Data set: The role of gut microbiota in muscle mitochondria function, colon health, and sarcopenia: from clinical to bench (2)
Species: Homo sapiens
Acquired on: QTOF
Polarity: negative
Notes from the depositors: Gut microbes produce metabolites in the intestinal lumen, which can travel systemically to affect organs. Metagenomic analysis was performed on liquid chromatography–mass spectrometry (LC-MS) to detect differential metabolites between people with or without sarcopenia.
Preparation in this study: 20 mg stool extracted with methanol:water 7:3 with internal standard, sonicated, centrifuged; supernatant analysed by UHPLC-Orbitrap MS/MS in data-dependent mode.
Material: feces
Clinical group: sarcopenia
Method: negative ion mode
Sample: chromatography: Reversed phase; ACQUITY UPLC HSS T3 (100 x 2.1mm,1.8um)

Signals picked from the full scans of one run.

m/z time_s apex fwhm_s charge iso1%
645.332 215 4.0e2 2 - -
247.155 215 3.9e2 4 - -
269.951 216 6.9e2 20 - -
323.902 216 5.8e2 5 - -
305.106 216 8.6e2 5 - -
199.097 216 4.8e2 66 - -
280.029 216 4.4e2 3 - -
254.104 217 3.7e2 2 - -
194.956 217 3.1e2 4 - -
281.247 217 2.8e2 7 - -
605.337 218 5.8e2 2 - -
312.119 218 5.5e2 2 - -
159.103 218 3.6e2 7 - -
217.855 218 3.0e2 3 - -
121.029 218 7.2e2 5 - -
358.197 218 5.3e2 3 - -
205.050 219 6.2e2 3 - -
184.881 219 2.4e2 2 - -
367.907 219 9.9e2 3 - -
598.354 219 8.4e2 3 - -
369.904 219 7.8e2 3 - -
163.076 219 6.1e2 3 - -
443.110 219 5.3e2 2 - -
470.130 219 4.3e2 4 - -
247.118 219 4.2e2 2 - -
97.961 219 3.3e2 7 - -
359.135 220 1.0e3 3 - -
136.077 220 8.5e2 5 - -
261.161 220 7.5e2 6 - -
386.155 220 6.1e2 6 - -
119.037 220 4.8e2 17 - -
317.102 220 3.7e2 3 - -
173.013 220 2.9e2 5 - -
165.056 220 8.4e2 4 - -
217.851 220 3.2e2 3 - -
255.124 221 8.1e2 5 - -
357.121 221 8.0e2 3 - -
259.145 221 7.4e2 3 - -
384.140 221 5.4e2 3 - -
955.967 221 2.9e2 5 - -
342.074 221 1.1e3 4 - -
369.093 221 7.8e2 3 - -
262.107 221 5.9e2 2 - -
331.116 221 4.1e2 2 - -
347.113 221 3.6e2 6 - -
367.969 222 6.8e2 2 - -
401.949 222 6.0e2 2 - -
403.945 222 5.4e2 2 - -
342.051 222 4.0e2 2 - -
339.077 222 3.6e2 2 - -
983.989 222 2.7e2 8 - -
365.972 223 1.0e3 3 - -
263.090 223 7.2e2 3 - -
184.097 223 1.1e3 3 - -
115.077 223 6.3e2 2 - -
203.886 224 3.7e2 10 - -
184.880 224 3.5e2 3 - -
327.087 224 6.2e2 3 - -
271.948 224 5.0e2 22 - -
311.114 225 5.8e2 2 - -
99.082 225 6.1e2 38 - -
468.245 225 3.5e2 2 - -
261.134 226 8.9e2 6 - -
229.108 226 4.5e2 4 - -
119.037 226 3.3e2 13 - -
419.133 226 3.2e2 3 - -
111.082 226 1.2e3 2 - -
297.947 226 6.7e2 2 - -
195.064 226 5.7e2 2 - -
335.920 226 5.2e2 2 - -
386.124 227 5.5e2 3 - -
164.035 227 4.7e2 3 - -
258.819 227 3.7e2 9 - -
206.082 227 3.6e2 2 - -
299.944 227 3.4e2 2 - -
497.180 227 3.4e2 4 - -
219.124 227 2.8e2 7 - -
194.956 227 2.6e2 4 - -
981.016 227 3.3e2 31 - -
733.382 227 2.9e2 2 - -
165.056 228 9.4e2 4 - -
184.883 228 3.8e2 7 - -
203.832 228 6.0e2 56 - -
225.113 228 5.4e2 10 - -
207.066 228 4.3e2 2 - -
333.138 228 4.1e2 3 - -
181.839 228 2.8e2 4 - -
195.933 229 6.2e2 46 - -
198.907 229 4.5e2 46 - -
275.149 230 7.0e2 2 - -
261.161 230 5.4e2 2 - -
203.129 231 3.6e2 5 - -
421.113 232 6.5e2 3 - -
390.053 232 1.3e3 3 1 25
399.133 232 1.3e3 3 - -
386.142 232 1.2e3 3 - -
371.920 232 1.0e3 3 - -
323.148 232 9.3e2 3 - -
402.108 232 7.0e2 3 - -
359.122 232 6.2e2 3 - -
